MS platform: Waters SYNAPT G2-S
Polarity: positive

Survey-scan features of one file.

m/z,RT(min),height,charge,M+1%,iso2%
206.0356,13.58,9.0e2,-,-,-
283.0119,13.58,6.2e2,-,-,-
164.0915,13.58,5.3e2,-,-,-
763.2289,13.58,4.3e2,-,-,-
327.0775,13.58,4.0e2,-,-,-
119.0880,13.58,4.0e2,-,-,-
503.1063,13.58,3.3e2,-,-,-
296.1700,13.66,1.1e3,-,-,-
323.1939,13.66,8.1e2,-,-,-
375.0982,13.66,7.3e2,-,-,-
132.1021,13.66,7.2e2,-,-,-
403.0728,13.66,5.5e2,-,-,-
233.9149,13.66,3.9e2,-,-,-
265.9997,13.66,2.6e2,-,-,-
191.1164,13.71,7.8e2,-,-,-
214.2532,13.71,4.5e2,-,-,-
154.0864,13.71,4.5e2,-,-,-
309.1848,13.71,3.6e2,-,-,-
259.2819,13.71,2.6e2,-,-,-
332.1827,13.71,2.3e2,-,-,-
196.8808,13.79,4.1e2,-,-,-
154.9826,13.85,9.5e2,-,-,-
198.9182,13.85,5.4e2,-,-,-
489.2895,13.85,4.7e2,-,-,-
407.3350,13.85,4.3e2,-,-,-
164.1279,13.85,3.7e2,-,-,-
371.2300,13.85,3.1e2,-,-,-
265.0010,13.91,1.1e3,-,-,-
158.9593,13.91,7.8e2,-,-,-
220.9907,13.91,7.5e2,-,-,-
538.1611,13.91,4.9e2,-,-,-
415.2517,13.91,3.6e2,-,-,-
212.1639,13.91,3.2e2,-,-,-
328.2085,13.91,3.2e2,-,-,-
120.1024,13.91,2.9e2,-,-,-
432.2766,13.91,2.7e2,-,-,-
212.1996,13.91,2.3e2,-,-,-
265.0353,13.99,9.4e2,-,-,-
219.0501,13.99,8.2e2,-,-,-
298.1457,13.99,3.0e2,-,-,-
178.1218,13.99,2.7e2,-,-,-
298.2208,13.99,2.1e2,-,-,-
216.9288,14.05,1.0e3,-,-,-
384.0621,14.05,5.5e2,-,-,-
178.0038,14.05,4.3e2,-,-,-
495.0209,14.05,4.0e2,-,-,-
187.1443,14.05,3.8e2,-,-,-
307.0477,14.13,1.1e3,-,-,-
228.0896,14.13,1.0e3,-,-,-
184.9932,14.13,9.1e2,-,-,-
663.4463,14.13,7.4e2,-,-,-
283.1719,14.13,4.3e2,-,-,-
361.0238,14.13,3.8e2,-,-,-
139.9511,14.13,3.3e2,-,-,-
109.1018,14.13,2.8e2,-,-,-
297.2168,14.18,9.5e2,-,-,-
172.1081,14.18,9.2e2,-,-,-
195.1147,14.18,6.9e2,-,-,-
296.1653,14.18,4.8e2,-,-,-
192.1390,14.18,4.1e2,-,-,-
125.0602,14.18,3.9e2,-,-,-
251.0454,14.18,3.9e2,-,-,-
207.0333,14.26,7.4e2,-,-,-
836.2506,14.26,6.0e2,-,-,-
240.0051,14.26,2.6e2,-,-,-
240.9647,14.32,1.2e3,-,-,-
360.0284,14.32,5.7e2,-,-,-
210.1849,14.32,4.9e2,-,-,-
158.0929,14.32,4.7e2,-,-,-
122.0812,14.32,4.6e2,-,-,-
325.2125,14.32,3.6e2,-,-,-
234.1846,14.32,3.1e2,-,-,-
153.8598,14.32,2.8e2,-,-,-
145.0994,14.32,2.8e2,-,-,-
158.1284,14.38,1.2e3,-,-,-
173.9885,14.38,1.1e3,-,-,-
116.0706,14.38,1.1e3,-,-,-
279.0110,14.38,1.1e3,-,-,-
298.0227,14.38,1.1e3,-,-,-
180.1027,14.38,5.7e2,-,-,-
403.0705,14.38,4.8e2,-,-,-
351.0922,14.38,4.6e2,-,-,-
290.1726,14.38,3.1e2,-,-,-
182.0817,14.38,2.8e2,-,-,-
358.3045,14.46,5.7e2,-,-,-
240.0022,14.46,5.6e2,-,-,-
224.1648,14.46,4.9e2,-,-,-
779.5067,14.46,4.5e2,-,-,-
324.3272,14.46,3.2e2,-,-,-
149.0961,14.46,3.1e2,-,-,-
157.9616,14.52,1.1e3,-,-,-
122.9567,14.52,4.5e2,-,-,-
424.3604,14.52,4.1e2,-,-,-
225.1480,14.52,3.8e2,-,-,-
344.2970,14.52,3.5e2,-,-,-
356.9882,14.60,6.0e2,-,-,-
229.1550,14.60,4.5e2,-,-,-
446.1339,14.60,3.6e2,-,-,-
191.0189,14.60,3.5e2,-,-,-
198.1855,14.60,2.6e2,-,-,-
105.9539,14.66,7.3e2,-,-,-
133.0982,14.66,4.4e2,-,-,-
550.3401,14.66,4.1e2,-,-,-
115.0869,14.66,3.5e2,-,-,-
477.0103,14.66,3.5e2,-,-,-
445.2642,14.74,4.9e2,-,-,-
269.2662,14.74,4.7e2,-,-,-
172.9748,14.74,3.4e2,-,-,-
195.0139,14.79,7.2e2,-,-,-
283.1746,14.79,6.0e2,-,-,-
462.2891,14.79,3.2e2,-,-,-
258.9167,14.79,3.1e2,-,-,-
751.2369,14.85,4.5e2,-,-,-
258.1089,14.85,3.4e2,-,-,-
402.0720,14.93,6.5e2,-,-,-
479.0486,14.93,4.7e2,-,-,-
254.1384,14.93,3.3e2,-,-,-
158.9517,14.93,3.2e2,-,-,-
161.0602,14.93,2.5e2,-,-,-
299.0205,14.99,9.8e2,-,-,-
714.6374,14.99,6.1e2,-,-,-
199.1799,14.99,5.5e2,-,-,-
296.2919,14.99,4.7e2,-,-,-
365.0504,14.99,3.6e2,-,-,-
306.3058,14.99,3.5e2,-,-,-
178.1234,14.99,2.5e2,-,-,-
143.0136,15.07,1.2e3,-,-,-
265.0344,15.07,9.8e2,-,-,-
217.1052,15.07,6.1e2,-,-,-
181.1591,15.07,5.4e2,-,-,-
247.0639,15.07,4.2e2,-,-,-
409.0603,15.07,3.8e2,-,-,-
259.2834,15.07,3.1e2,-,-,-
175.1325,15.07,3.0e2,-,-,-
293.1345,15.07,3.0e2,-,-,-
174.9729,15.07,2.6e2,-,-,-
189.1349,15.13,1.2e3,-,-,-
227.1836,15.13,1.2e3,-,-,-
223.0450,15.13,7.4e2,-,-,-
376.9966,15.13,5.1e2,-,-,-
181.9980,15.13,4.8e2,-,-,-
224.0941,15.13,2.5e2,-,-,-
297.1458,15.21,1.1e3,-,-,-
429.2369,15.21,8.3e2,-,-,-
316.9780,15.21,7.1e2,-,-,-
231.2511,15.21,4.7e2,-,-,-
550.3421,15.21,4.5e2,-,-,-
792.6666,15.21,4.3e2,-,-,-
227.1998,15.21,3.4e2,-,-,-
180.1025,15.21,3.2e2,-,-,-
506.3152,15.21,2.4e2,-,-,-
105.9547,15.27,6.9e2,-,-,-
249.1960,15.27,4.6e2,-,-,-
170.1309,15.27,3.8e2,-,-,-
153.0912,15.27,3.4e2,-,-,-
723.5053,15.27,3.1e2,-,-,-
613.1705,15.32,8.2e2,-,-,-
235.9124,15.32,5.9e2,-,-,-
157.0435,15.32,4.6e2,-,-,-
144.9823,15.40,7.9e2,-,-,-
298.0239,15.40,7.2e2,-,-,-
351.0958,15.40,5.2e2,-,-,-
179.0362,15.40,3.4e2,-,-,-
194.8866,15.46,1.1e3,-,-,-
457.2704,15.46,5.6e2,-,-,-
146.9809,15.46,5.3e2,-,-,-
187.1259,15.46,4.8e2,-,-,-
363.3113,15.46,4.4e2,-,-,-
222.0848,15.54,3.7e2,-,-,-
487.5057,15.54,3.4e2,-,-,-
386.9859,15.54,3.3e2,-,-,-
801.6352,15.60,1.2e3,1,47,-
209.0115,15.60,1.1e3,-,-,-
754.6867,15.60,8.6e2,-,-,-
788.6168,15.60,8.0e2,-,-,-
766.6891,15.60,7.3e2,-,-,-
787.6041,15.60,7.1e2,-,-,-
577.1217,15.60,5.1e2,-,-,-
459.4744,15.60,4.5e2,-,-,-
778.6830,15.60,4.3e2,-,-,-
139.1233,15.60,4.1e2,-,-,-
780.7045,15.68,1.1e3,1,70,-
813.6340,15.68,1.1e3,1,73,-
792.6976,15.68,1.1e3,-,-,-
825.6983,15.68,8.7e2,-,-,-
818.7184,15.68,8.1e2,-,-,-
799.6656,15.68,7.2e2,-,-,-
816.6442,15.68,7.2e2,-,-,-
802.6309,15.68,7.1e2,-,-,-
833.7345,15.68,6.4e2,-,-,-
839.6555,15.68,5.9e2,-,-,-
210.9913,15.68,5.8e2,-,-,-
223.0278,15.68,5.1e2,-,-,-
761.6021,15.68,4.9e2,-,-,-
811.6745,15.68,4.4e2,-,-,-
196.8839,15.68,3.9e2,-,-,-
418.9938,15.68,2.8e2,-,-,-
806.7151,15.74,1.1e3,1,79,-
223.0639,15.74,1.0e3,-,-,-
799.6806,15.74,9.0e2,-,-,-
267.9983,15.74,8.9e2,-,-,-
328.9643,15.74,8.1e2,-,-,-
233.9151,15.74,7.1e2,-,-,-
120.9822,15.74,6.7e2,-,-,-
269.9766,15.74,6.2e2,-,-,-
505.1049,15.74,5.7e2,-,-,-
191.0009,15.74,5.7e2,-,-,-
828.6648,15.74,5.2e2,-,-,-
122.9806,15.74,5.0e2,-,-,-
280.1899,15.74,4.7e2,-,-,-
575.4988,15.74,4.7e2,-,-,-
153.8598,15.74,4.2e2,-,-,-
537.4844,15.80,1.1e3,1,40,-
813.6924,15.80,1.0e3,1,48,-
298.0462,15.80,7.8e2,-,-,-
832.7338,15.80,6.4e2,-,-,-
509.4546,15.80,5.6e2,-,-,-
268.9963,15.80,5.3e2,-,-,-
306.3052,15.80,4.3e2,-,-,-
489.0540,15.88,8.6e2,1,45,-
549.4846,15.88,8.5e2,-,-,-
668.6160,15.88,5.5e2,-,-,-
563.5011,15.88,5.2e2,-,-,-
344.9930,15.88,5.1e2,-,-,-
178.1214,15.88,5.1e2,-,-,-
441.2977,15.88,5.1e2,-,-,-
826.6968,15.88,4.8e2,-,-,-
773.6673,15.88,4.3e2,-,-,-
430.0879,15.93,1.2e3,-,-,-
343.0154,15.93,1.1e3,-,-,-
211.9130,15.93,9.4e2,-,-,-
523.4714,15.93,9.1e2,-,-,-
291.9944,15.93,8.5e2,-,-,-
328.9623,15.93,7.2e2,-,-,-
151.8620,15.93,5.4e2,-,-,-
846.7648,15.93,5.0e2,-,-,-
844.7420,15.93,4.8e2,-,-,-
327.9659,16.01,1.0e3,-,-,-
209.9148,16.01,9.7e2,-,-,-
265.0195,16.01,6.9e2,-,-,-
816.7056,16.01,6.6e2,-,-,-
601.5148,16.01,5.8e2,-,-,-
192.9805,16.01,5.7e2,-,-,-
270.9763,16.01,5.1e2,-,-,-
445.1177,16.01,4.9e2,-,-,-
166.1084,16.01,4.8e2,-,-,-
841.7233,16.07,7.6e2,-,-,-
565.5125,16.07,7.5e2,-,-,-
752.2372,16.07,6.3e2,-,-,-
475.0025,16.07,5.4e2,-,-,-
152.1073,16.15,9.1e2,-,-,-
603.5297,16.15,7.8e2,-,-,-
250.9412,16.15,7.0e2,-,-,-
579.5298,16.15,6.4e2,-,-,-
468.3883,16.15,6.4e2,-,-,-
236.1641,16.15,5.5e2,-,-,-
254.9746,16.15,3.5e2,-,-,-
843.7426,16.21,9.5e2,-,-,-
301.0042,16.21,5.3e2,-,-,-
285.3326,16.21,3.3e2,-,-,-
253.1444,16.21,3.1e2,-,-,-
371.1000,16.27,1.1e3,-,-,-
282.9947,16.27,7.4e2,-,-,-
252.9386,16.27,6.7e2,-,-,-
308.0257,16.27,6.7e2,-,-,-
223.0258,16.27,6.3e2,-,-,-
222.0860,16.27,4.7e2,-,-,-
325.9868,16.27,4.4e2,-,-,-
664.4588,16.35,9.1e2,-,-,-
808.7341,16.35,7.3e2,-,-,-
286.9885,16.35,6.5e2,-,-,-
787.5998,16.35,5.0e2,-,-,-
441.3184,16.35,4.3e2,-,-,-
209.0293,16.35,3.6e2,-,-,-
207.1482,16.35,3.3e2,-,-,-
519.1384,16.41,9.7e2,-,-,-
208.0325,16.41,7.0e2,-,-,-
539.1663,16.41,7.0e2,-,-,-
309.2151,16.41,6.2e2,-,-,-
290.1751,16.41,5.7e2,-,-,-
849.7555,16.41,4.8e2,-,-,-
299.0448,16.41,3.6e2,-,-,-
817.6416,16.41,3.4e2,-,-,-
522.5952,16.49,1.2e3,1,40,-
327.0777,16.49,1.1e3,-,-,-
358.0674,16.49,7.6e2,-,-,-
457.2693,16.49,7.4e2,-,-,-
838.7932,16.49,7.2e2,-,-,-
796.7450,16.49,5.9e2,-,-,-
299.0217,16.49,5.1e2,-,-,-
194.1166,16.49,3.8e2,-,-,-
124.1124,16.49,3.8e2,-,-,-
237.1591,16.55,8.3e2,-,-,-
818.6588,16.55,7.1e2,-,-,-
180.1026,16.55,5.2e2,-,-,-
248.0582,16.55,4.6e2,-,-,-
822.7376,16.55,4.6e2,-,-,-
371.3271,16.55,4.5e2,-,-,-
416.9793,16.55,4.3e2,-,-,-
283.0302,16.55,3.7e2,-,-,-
732.5469,16.55,2.8e2,-,-,-
764.2103,16.63,9.4e2,-,-,-
690.1961,16.63,8.0e2,-,-,-
600.4638,16.63,5.6e2,-,-,-
166.1062,16.63,5.5e2,-,-,-
830.6655,16.63,4.4e2,-,-,-
239.1744,16.63,3.9e2,-,-,-
565.5154,16.63,3.1e2,-,-,-
195.1129,16.69,7.7e2,-,-,-
782.7122,16.69,7.1e2,-,-,-
252.1948,16.69,5.5e2,-,-,-
696.6448,16.69,5.4e2,-,-,-
552.6295,16.69,5.2e2,-,-,-
780.7035,16.69,5.0e2,-,-,-
325.9842,16.69,4.5e2,-,-,-
521.1343,16.69,4.4e2,-,-,-
711.2029,16.69,4.2e2,-,-,-
281.1835,16.69,3.9e2,-,-,-
153.0917,16.69,3.8e2,-,-,-
839.2308,16.69,3.8e2,-,-,-
305.1835,16.69,3.5e2,-,-,-
102.0913,16.74,1.2e3,-,-,-
505.1031,16.74,7.0e2,-,-,-
795.7280,16.74,6.5e2,-,-,-
836.7503,16.74,6.5e2,-,-,-
241.2354,16.74,4.8e2,-,-,-
652.4066,16.74,4.5e2,-,-,-
210.1687,16.74,4.5e2,-,-,-
813.6285,16.74,4.2e2,-,-,-
109.1013,16.74,4.0e2,-,-,-
700.5633,16.74,3.9e2,-,-,-
727.2230,16.74,3.7e2,-,-,-
200.1293,16.74,3.4e2,-,-,-
133.0138,16.74,2.9e2,-,-,-
431.0854,16.82,7.5e2,-,-,-
786.5971,16.82,7.3e2,-,-,-
345.9893,16.82,6.2e2,-,-,-
489.0522,16.82,5.8e2,-,-,-
181.1583,16.82,5.1e2,-,-,-
846.6999,16.82,5.1e2,-,-,-
794.7048,16.82,4.9e2,-,-,-
520.3290,16.82,4.6e2,-,-,-
808.7217,16.82,4.5e2,-,-,-
752.2172,16.82,4.4e2,-,-,-
787.6130,16.82,4.3e2,-,-,-
284.0489,16.82,4.2e2,-,-,-
846.7595,16.82,4.0e2,-,-,-
210.9897,16.82,3.6e2,-,-,-
445.0821,16.82,3.6e2,-,-,-
271.1522,16.82,3.0e2,-,-,-
170.1369,16.88,8.5e2,-,-,-
693.1770,16.88,8.4e2,1,46,-
238.1805,16.88,6.5e2,-,-,-
796.7242,16.88,5.9e2,-,-,-
764.5355,16.88,5.6e2,-,-,-
710.1904,16.88,5.5e2,-,-,-
792.6704,16.88,5.0e2,-,-,-
584.4718,16.88,4.5e2,-,-,-
519.1356,16.96,9.8e2,-,-,-
504.1043,16.96,8.5e2,-,-,-
823.7592,16.96,7.8e2,-,-,-
723.5116,16.96,7.3e2,-,-,-
615.1783,16.96,6.7e2,-,-,-
577.5207,16.96,6.4e2,-,-,-
121.0400,16.96,5.7e2,-,-,-
280.0958,16.96,5.2e2,-,-,-
282.2050,16.96,4.8e2,-,-,-
766.6924,16.96,4.0e2,-,-,-
259.2821,16.96,3.9e2,-,-,-
119.0855,16.96,3.8e2,-,-,-
690.2060,16.96,3.6e2,-,-,-
760.5794,16.96,3.2e2,-,-,-
696.4345,16.96,3.1e2,-,-,-
750.5182,17.02,1.1e3,1,66,-
539.1596,17.02,8.8e2,-,-,-
210.1566,17.02,8.7e2,-,-,-
328.2106,17.02,5.9e2,-,-,-
207.1496,17.02,4.3e2,-,-,-
191.1181,17.02,4.1e2,-,-,-
252.1970,17.02,3.8e2,-,-,-
230.1384,17.02,3.4e2,-,-,-
306.2151,17.02,3.3e2,-,-,-
221.1384,17.02,3.3e2,-,-,-
210.1847,17.10,1.1e3,-,-,-
843.6715,17.10,6.9e2,-,-,-
290.0149,17.10,6.3e2,-,-,-
307.1990,17.10,6.0e2,-,-,-
206.1177,17.16,1.2e3,-,-,-
226.1437,17.16,1.2e3,-,-,-
815.6490,17.16,7.1e2,-,-,-
261.1956,17.16,6.1e2,-,-,-
254.9752,17.16,5.5e2,-,-,-
299.0445,17.16,4.8e2,-,-,-
135.0806,17.16,4.3e2,-,-,-
401.2375,17.16,3.5e2,-,-,-
388.2511,17.16,3.1e2,-,-,-
133.1016,17.16,3.1e2,-,-,-
237.0794,17.22,8.0e2,-,-,-
418.0348,17.22,6.5e2,-,-,-
600.4673,17.22,6.2e2,-,-,-
